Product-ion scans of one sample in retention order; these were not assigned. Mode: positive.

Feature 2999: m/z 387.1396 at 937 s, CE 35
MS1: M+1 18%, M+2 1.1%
208.0560 / 999; 209.0410 / 27

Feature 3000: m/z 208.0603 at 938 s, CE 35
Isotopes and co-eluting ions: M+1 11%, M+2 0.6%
162.1064 / 238; 163.0738 / 23; 189.9987 / 999; 191.0282 / 108

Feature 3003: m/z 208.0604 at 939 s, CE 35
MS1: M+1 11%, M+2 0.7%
162.0817 / 228; 190.0057 / 999; 191.0243 / 89

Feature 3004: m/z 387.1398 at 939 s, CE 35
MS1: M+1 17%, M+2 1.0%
208.1681 / 999

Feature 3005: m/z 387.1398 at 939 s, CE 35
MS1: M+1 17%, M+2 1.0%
208.0613 / 999; 209.0268 / 32

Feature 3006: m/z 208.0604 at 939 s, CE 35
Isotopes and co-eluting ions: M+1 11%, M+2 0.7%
162.0728 / 243; 163.1324 / 25; 189.9836 / 999; 190.9780 / 122

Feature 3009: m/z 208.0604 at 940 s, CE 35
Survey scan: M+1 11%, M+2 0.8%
162.0615 / 222; 163.1752 / 20; 190.0033 / 999; 191.0427 / 87

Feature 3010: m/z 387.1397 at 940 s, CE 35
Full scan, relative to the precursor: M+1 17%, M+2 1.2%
208.1613 / 999

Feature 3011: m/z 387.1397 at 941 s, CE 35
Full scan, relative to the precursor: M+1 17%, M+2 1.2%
208.0107 / 999; 209.0681 / 45

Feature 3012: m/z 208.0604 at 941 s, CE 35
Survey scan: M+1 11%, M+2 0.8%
162.0537 / 241; 163.0238 / 27; 189.9829 / 999; 191.0072 / 121

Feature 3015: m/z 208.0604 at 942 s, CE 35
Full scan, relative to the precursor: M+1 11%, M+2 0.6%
162.0838 / 227; 163.1504 / 21; 190.0242 / 999; 191.0546 / 80

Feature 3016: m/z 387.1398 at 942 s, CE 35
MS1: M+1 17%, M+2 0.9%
208.0317 / 999

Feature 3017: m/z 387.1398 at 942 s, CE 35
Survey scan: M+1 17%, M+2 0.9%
208.0881 / 999

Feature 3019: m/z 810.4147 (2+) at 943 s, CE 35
308.1971 / 51; 456.3320 / 50; 666.0668 / 228; 679.8160 / 483; 680.4586 / 440; 722.6431 / 218; 727.7125 / 40; 736.3947 / 999; 736.9979 / 645; 788.1366 / 238; 789.0551 / 36; 793.1537 / 85; 794.0877 / 35; 801.8225 / 588; 802.4855 / 134; 994.4617 / 74; 1065.3994 / 149; 1066.4094 / 73; 1164.4871 / 358; 1165.4965 / 193; 1221.4800 / 135; 1222.5867 / 89

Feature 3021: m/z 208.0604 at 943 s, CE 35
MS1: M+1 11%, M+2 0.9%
162.0596 / 234; 163.1286 / 21; 189.9679 / 999; 191.0319 / 76

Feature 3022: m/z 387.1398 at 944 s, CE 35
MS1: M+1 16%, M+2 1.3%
208.1722 / 999

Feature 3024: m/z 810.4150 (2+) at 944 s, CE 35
666.0690 / 218; 679.8710 / 556; 680.5456 / 458; 681.4310 / 57; 722.6536 / 214; 727.7110 / 63; 736.3907 / 999; 737.0457 / 922; 737.9730 / 76; 788.0419 / 299; 788.9392 / 56; 793.1721 / 103; 794.1113 / 80; 801.8811 / 268; 994.3699 / 65; 1065.4900 / 119; 1066.4136 / 79; 1164.4854 / 308; 1165.5374 / 178; 1166.5500 / 67; 1221.4912 / 125; 1222.6011 / 111

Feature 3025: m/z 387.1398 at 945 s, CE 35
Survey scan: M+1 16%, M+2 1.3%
191.0009 / 21; 208.0787 / 700; 209.0943 / 999; 343.2759 / 21; 370.1985 / 50

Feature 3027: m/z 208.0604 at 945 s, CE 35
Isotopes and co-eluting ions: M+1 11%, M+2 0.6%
162.0744 / 240; 163.0667 / 27; 189.9562 / 999; 191.0215 / 107

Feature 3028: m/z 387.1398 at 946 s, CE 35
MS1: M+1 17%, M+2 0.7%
208.0526 / 999

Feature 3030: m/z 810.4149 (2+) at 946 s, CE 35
666.1087 / 133; 679.9134 / 310; 680.5162 / 249; 681.5596 / 33; 722.6102 / 126; 723.5823 / 37; 727.6580 / 44; 736.5674 / 999; 737.4933 / 191; 787.8275 / 93; 788.6094 / 99; 793.1795 / 66; 794.1369 / 35; 801.8090 / 134; 994.4031 / 54; 1065.5256 / 79; 1066.5414 / 46; 1164.4919 / 201; 1165.4464 / 115; 1166.4484 / 43; 1221.4431 / 60; 1222.5481 / 63

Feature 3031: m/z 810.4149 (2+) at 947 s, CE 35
665.8141 / 83; 666.6588 / 131; 680.1183 / 592; 680.9700 / 140; 722.7336 / 162; 723.5844 / 36; 736.2974 / 302; 737.0427 / 999; 787.7328 / 37; 788.3350 / 111; 789.0266 / 60; 794.0737 / 53; 802.1043 / 637; 803.0049 / 61; 994.4080 / 42; 1065.4414 / 85; 1066.4528 / 71; 1164.4015 / 173; 1165.4919 / 182; 1166.5259 / 62; 1221.5017 / 77; 1222.4846 / 73

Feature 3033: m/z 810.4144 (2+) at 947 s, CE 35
665.9554 / 97; 666.6281 / 59; 680.1030 / 509; 681.0611 / 93; 722.6522 / 128; 723.6343 / 39; 727.6718 / 45; 736.5748 / 999; 737.5156 / 205; 787.8282 / 87; 788.4766 / 94; 793.1768 / 65; 794.0007 / 49; 801.8641 / 143; 994.3632 / 47; 1065.5137 / 71; 1066.4542 / 35; 1164.4836 / 181; 1165.4585 / 132; 1166.4255 / 45; 1221.4409 / 80; 1222.4827 / 57

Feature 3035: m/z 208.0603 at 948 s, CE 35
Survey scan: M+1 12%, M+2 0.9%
133.0872 / 24; 151.0556 / 32; 162.0634 / 259; 163.1059 / 32; 167.0244 / 50; 190.0271 / 999; 191.0749 / 93

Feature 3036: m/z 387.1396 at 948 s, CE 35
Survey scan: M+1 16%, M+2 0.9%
208.0557 / 999; 369.2565 / 26

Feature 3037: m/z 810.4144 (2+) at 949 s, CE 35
665.8024 / 83; 666.5447 / 101; 680.1153 / 570; 680.9882 / 122; 722.6644 / 151; 728.0109 / 43; 736.6720 / 999; 737.5211 / 194; 787.8376 / 60; 788.5499 / 133; 793.6685 / 51; 801.8043 / 357; 802.5170 / 285; 994.3962 / 50; 995.3312 / 34; 1065.4689 / 80; 1066.4309 / 47; 1164.4415 / 189; 1165.4905 / 149; 1166.5190 / 54; 1221.6001 / 76; 1222.5325 / 79

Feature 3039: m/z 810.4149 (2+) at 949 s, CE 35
665.8260 / 120; 666.7102 / 143; 679.7785 / 417; 680.5410 / 515; 681.4625 / 63; 722.3636 / 127; 723.1490 / 163; 727.7899 / 70; 736.3630 / 962; 737.1232 / 999; 787.8448 / 144; 788.5983 / 147; 792.7690 / 61; 793.3939 / 65; 801.8599 / 292; 994.3582 / 61; 1065.4143 / 133; 1066.4600 / 83; 1164.4539 / 302; 1165.5659 / 212; 1221.5220 / 134; 1222.5432 / 83

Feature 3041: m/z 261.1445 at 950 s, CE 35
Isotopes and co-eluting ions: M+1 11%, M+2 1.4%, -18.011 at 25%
243.0936 / 999

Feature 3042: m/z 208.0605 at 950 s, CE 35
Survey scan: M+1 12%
133.1599 / 40; 145.0222 / 20; 151.0542 / 61; 162.0928 / 250; 163.0189 / 57; 167.0779 / 111; 185.0239 / 27; 190.0062 / 999; 191.0496 / 141; 192.8755 / 23

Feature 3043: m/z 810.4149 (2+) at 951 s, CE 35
666.1935 / 174; 667.0944 / 37; 680.3031 / 650; 681.4333 / 34; 722.7158 / 128; 723.5437 / 46; 736.7620 / 999; 737.5313 / 212; 788.2420 / 108; 788.9659 / 59; 793.7280 / 51; 801.6354 / 57; 802.2404 / 471; 802.8964 / 58; 994.3906 / 49; 1065.4080 / 66; 1066.5153 / 56; 1164.4270 / 141; 1165.5365 / 202; 1166.5637 / 55; 1221.5029 / 49; 1222.5342 / 82

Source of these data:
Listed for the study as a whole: Jatropha curcas, blank sample
Mass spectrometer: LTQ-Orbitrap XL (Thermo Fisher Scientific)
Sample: organism: Jatropha curcas; tissue: fruit; isolate: KDRI2022_SE15_JC0001; dev stage: stage 1 (female flower-buds)
Study: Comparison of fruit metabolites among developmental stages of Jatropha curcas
